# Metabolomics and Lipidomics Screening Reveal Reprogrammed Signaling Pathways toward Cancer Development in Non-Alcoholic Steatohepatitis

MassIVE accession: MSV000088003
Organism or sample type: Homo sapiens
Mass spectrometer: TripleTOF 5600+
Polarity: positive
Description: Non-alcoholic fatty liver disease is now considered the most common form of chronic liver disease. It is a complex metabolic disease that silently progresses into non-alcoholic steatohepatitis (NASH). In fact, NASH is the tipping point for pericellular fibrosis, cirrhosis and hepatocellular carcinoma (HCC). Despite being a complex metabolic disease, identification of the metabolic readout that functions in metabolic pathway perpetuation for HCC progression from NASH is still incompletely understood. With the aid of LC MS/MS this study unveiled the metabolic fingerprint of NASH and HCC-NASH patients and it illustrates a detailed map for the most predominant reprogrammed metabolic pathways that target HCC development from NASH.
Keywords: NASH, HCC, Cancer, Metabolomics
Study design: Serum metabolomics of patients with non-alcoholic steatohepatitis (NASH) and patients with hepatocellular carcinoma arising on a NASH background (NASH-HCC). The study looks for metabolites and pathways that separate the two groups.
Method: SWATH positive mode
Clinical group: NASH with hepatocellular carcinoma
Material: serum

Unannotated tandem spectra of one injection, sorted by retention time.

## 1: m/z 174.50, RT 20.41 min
mass  relative abundance
158.156  100
149.026  61
135.045  22
163.043  19
73.066  18
102.093  15
128.064  13
133.066  13
135.100  13
159.160  13
121.032  12
163.124  12
172.116  12
57.070  12
93.063  12
59.050  11
107.049  11
158.099  11
130.071  11
152.144  10
105.071  10
67.054  10

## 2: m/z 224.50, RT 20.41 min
mass  relative abundance
149.024  100
205.162  100
220.181  69
159.067  27
145.098  26
119.084  22
217.109  22
129.067  19
203.143  19
177.130  18
207.174  18
219.174  17
177.056  16
150.026  16
93.069  15
141.000  15
69.069  15
133.098  14
107.084  14
221.188  14
175.149  14
95.085  14

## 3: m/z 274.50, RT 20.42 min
mass  relative abundance
149.022  100
237.222  15
219.210  15
269.247  14
150.025  12
270.265  10
205.086  7
57.070  6
135.116  6
83.085  6
256.302  5
81.069  4
69.069  4
121.028  4
121.098  4
97.100  4
95.084  3
163.149  3
238.224  3

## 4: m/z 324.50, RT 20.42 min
mass  relative abundance
269.247  100
237.219  55
129.016  38
219.208  33
319.297  31
309.236  29
139.001  29
281.248  26
270.250  25
147.080  25
304.299  24
185.079  21
263.238  18
151.099  16
69.069  16
321.242  15
301.286  14
123.116  13
301.140  13
95.084  12
163.147  12
135.116  11

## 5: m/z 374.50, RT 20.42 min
mass  relative abundance
149.022  100
185.081  84
129.018  63
195.124  56
259.153  36
371.318  25
363.320  25
333.286  24
355.079  24
167.032  21
355.281  21
335.298  21
129.053  20
241.184  20
341.090  18
357.285  16
365.286  16
163.079  15
133.088  15
105.071  13
364.309  13
365.155  13

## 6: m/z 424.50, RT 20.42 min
mass  relative abundance
185.081  100
129.018  67
259.155  51
157.014  50
139.002  48
329.161  37
217.035  32
273.098  30
213.077  27
403.236  27
186.085  27
361.225  26
330.166  16
269.140  13
260.160  13
111.007  10
404.241  9
362.227  9
130.021  8
365.195  8
274.103  7
140.006  7

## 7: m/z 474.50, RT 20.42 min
mass  relative abundance
105.069  100
465.358  71
429.336  64
447.349  59
467.371  49
431.349  44
468.382  41
449.360  38
341.019  37
369.168  34
463.343  31
411.325  29
413.337  28
430.334  26
445.120  26
466.355  26
459.300  26
283.176  25
119.049  24
389.338  23
249.110  20
415.329  20

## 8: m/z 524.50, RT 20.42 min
mass  relative abundance
489.225  100
490.230  49
105.068  45
503.314  41
249.111  33
507.357  30
369.167  23
281.050  20
508.371  19
505.328  19
510.388  18
504.316  16
491.229  11
119.047  11
509.375  11
521.323  11
501.293  10
184.072  10
501.389  9
383.146  8
519.313  8
522.343  7

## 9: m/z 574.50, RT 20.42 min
mass  relative abundance
559.467  100
556.441  82
557.451  71
550.623  45
560.471  44
561.480  42
279.232  35
557.371  35
539.418  25
570.454  25
551.632  24
563.340  21
561.325  20
561.402  20
403.146  20
133.084  20
569.433  20
553.413  18
550.389  17
567.322  17
558.454  15
572.338  15

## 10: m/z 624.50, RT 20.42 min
mass  relative abundance
621.403  100
610.186  94
601.472  68
600.471  67
355.074  57
611.187  50
615.437  47
605.420  41
622.402  39
612.190  36
619.483  33
617.454  30
613.197  28
356.071  26
609.474  25
603.409  19
184.075  19
619.409  18
604.455  18
357.069  17
607.451  17
221.089  16

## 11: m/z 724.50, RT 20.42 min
mass  relative abundance
713.498  100
711.485  73
714.517  52
184.073  45
709.439  38
715.513  37
712.492  36
668.075  35
722.524  31
702.549  28
701.561  24
669.080  24
706.025  24
654.428  23
425.220  22
706.524  21
717.554  17
704.551  16
441.192  16
710.441  15
703.564  14
708.485  14

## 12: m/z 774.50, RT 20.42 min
mass  relative abundance
759.544  100
425.216  99
767.501  89
758.233  88
759.230  84
768.503  80
184.073  69
752.523  69
441.183  69
298.351  66
769.495  63
760.223  60
757.508  59
760.572  56
758.559  56
762.517  53
281.049  48
713.512  48
751.591  47
753.490  47
755.467  45
766.526  44

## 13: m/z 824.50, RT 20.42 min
mass  relative abundance
441.186  100
425.213  55
442.192  31
443.188  16
426.220  13
403.227  5
803.600  4
811.512  3

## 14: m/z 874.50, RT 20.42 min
mass  relative abundance
855.546  100
862.556  82
863.560  73
425.213  54
627.529  53
599.497  52
853.565  46
871.528  43
602.476  41
872.565  40
865.526  40
868.531  40
852.578  40
441.186  39
861.538  39
859.586  38
870.568  37
600.489  36
869.574  36
854.545  34
865.473  34
658.452  34

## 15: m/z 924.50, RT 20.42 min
mass  relative abundance
527.187  100
528.192  35
627.536  18
529.183  16
489.228  15
907.272  11
908.241  9
530.198  9
441.192  9
506.251  9
900.573  9
879.285  9
511.217  8
906.499  8
922.656  8
909.561  7
904.639  7
676.395  6
920.627  6
906.252  6
914.528  6
910.578  6

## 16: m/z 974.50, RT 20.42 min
mass  relative abundance
489.227  100
668.068  76
952.604  71
506.251  65
669.074  56
963.458  54
966.711  52
962.571  52
490.229  43
964.607  37
957.609  37
953.587  37
713.490  35
950.599  33
369.181  30
966.579  30
968.633  30
900.183  27
954.317  26
954.781  26
441.191  25
958.183  24

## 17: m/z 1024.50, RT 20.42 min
mass  relative abundance
527.184  100
528.188  48
1022.643  44
1018.887  23
1001.661  22
1013.606  20
1011.705  19
1005.681  18
1015.533  18
1013.708  17
657.257  15
1017.570  13
1018.432  13
1021.611  13
529.196  12
940.201  12
1015.464  12
1007.662  10
1021.941  10
1016.693  10
547.328  10
1014.634  9

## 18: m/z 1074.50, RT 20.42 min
mass  relative abundance
1068.678  100
1054.608  57
1052.706  52
441.194  46
1057.657  45
1065.496  43
669.074  42
668.076  42
1069.630  38
1051.611  38
1072.711  36
1057.605  36
1067.683  34
1072.861  33
1070.915  33
1063.635  33
1054.163  33
1050.668  33
713.516  31
1055.682  29
672.426  28
1067.207  28

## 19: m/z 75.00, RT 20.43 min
mass  relative abundance
59.049  100
53.001  18
69.045  13
70.064  12
60.051  9
65.037  6
68.046  5
72.045  4
58.027  4
73.067  3
61.040  3
56.050  3

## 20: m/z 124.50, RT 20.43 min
mass  relative abundance
118.088  100
59.050  68
73.065  40
58.067  37
65.039  34
121.030  29
91.054  23
77.040  22
114.092  20
72.081  20
93.035  16
55.055  16
79.054  14
122.095  13
119.092  12
59.073  12
68.999  12
109.013  11
81.070  10
103.054  10
51.024  10
93.057  10

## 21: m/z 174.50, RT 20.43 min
mass  relative abundance
158.154  100
149.024  73
163.040  27
162.111  24
135.044  22
73.065  21
135.103  18
77.037  16
163.124  16
102.092  16
59.048  15
158.097  15
57.069  14
133.064  14
159.060  14
130.066  14
172.165  14
145.069  13
121.029  13
93.066  12
55.054  11
105.071  11

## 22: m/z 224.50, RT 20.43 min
mass  relative abundance
149.022  100
205.158  92
220.180  38
206.162  26
217.106  24
145.099  23
159.065  21
121.027  20
207.163  19
95.085  18
119.086  18
77.038  17
81.069  17
209.150  16
135.116  14
177.127  14
219.211  14
57.070  14
129.069  13
219.175  13
215.157  13
155.071  13

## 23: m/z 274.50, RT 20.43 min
mass  relative abundance
149.023  100
219.212  17
237.223  16
269.251  15
270.269  10
150.025  8
135.117  7
205.088  7
57.069  5
121.101  5
256.301  5
69.069  5
55.054  4
95.085  4
149.134  4
83.085  4
220.216  4
163.149  4
121.028  4
81.069  4
97.101  3
67.053  3

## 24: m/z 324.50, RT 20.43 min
mass  relative abundance
269.248  100
237.224  35
129.018  33
309.239  33
139.002  32
319.301  27
219.212  24
263.240  22
270.254  21
69.070  21
81.070  20
281.245  19
304.293  18
95.087  18
83.085  18
185.077  18
147.079  16
321.242  16
307.260  16
121.101  16
55.054  15
173.126  15

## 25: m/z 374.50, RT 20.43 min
mass  relative abundance
149.024  100
185.082  76
129.020  71
195.123  51
357.280  37
259.157  35
363.305  28
360.357  23
367.309  23
129.055  23
333.287  23
163.077  20
361.372  19
361.227  17
345.294  17
368.311  15
364.262  15
355.075  15
369.176  14
167.036  14
133.091  14
355.279  13

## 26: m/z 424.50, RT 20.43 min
mass  relative abundance
185.082  100
129.019  63
157.014  50
186.085  46
259.157  44
139.004  44
329.162  32
217.037  30
273.100  27
361.225  24
213.078  22
403.236  22
260.160  13
330.166  13
269.142  11
111.008  9
130.023  8
158.018  7
362.229  7
404.239  7
365.197  7
415.244  6

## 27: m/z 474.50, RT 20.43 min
mass  relative abundance
105.071  100
447.349  66
465.361  55
429.338  53
411.326  35
467.380  32
468.386  29
445.124  29
449.362  26
341.016  25
431.356  25
249.113  24
413.342  24
461.304  24
463.346  23
119.050  21
279.232  21
369.174  21
448.354  21
59.061  19
466.363  19
451.364  19

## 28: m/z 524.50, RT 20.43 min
mass  relative abundance
489.228  100
490.233  49
105.070  45
249.114  35
369.170  29
503.317  28
281.052  20
507.367  18
505.328  16
491.232  15
119.050  12
510.393  11
509.378  11
504.309  11
383.148  10
508.368  10
501.387  8
521.321  8
370.174  8
503.109  7
519.314  7
512.410  6

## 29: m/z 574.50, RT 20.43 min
mass  relative abundance
556.444  100
559.474  73
557.454  67
550.630  57
560.476  41
279.234  38
561.488  38
539.420  36
557.366  36
551.390  32
551.638  28
570.450  25
541.457  24
553.412  24
559.389  24
133.086  22
561.410  22
558.465  19
562.332  19
571.336  19
558.392  18
563.339  18

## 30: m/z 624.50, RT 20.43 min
mass  relative abundance
621.404  100
610.190  94
600.472  59
611.185  58
355.071  56
615.439  53
601.471  44
622.405  41
612.182  37
617.449  36
619.484  34
614.479  33
356.075  31
613.190  30
620.489  25
357.068  24
609.464  23
613.429  23
605.370  21
221.086  19
607.456  18
611.358  17
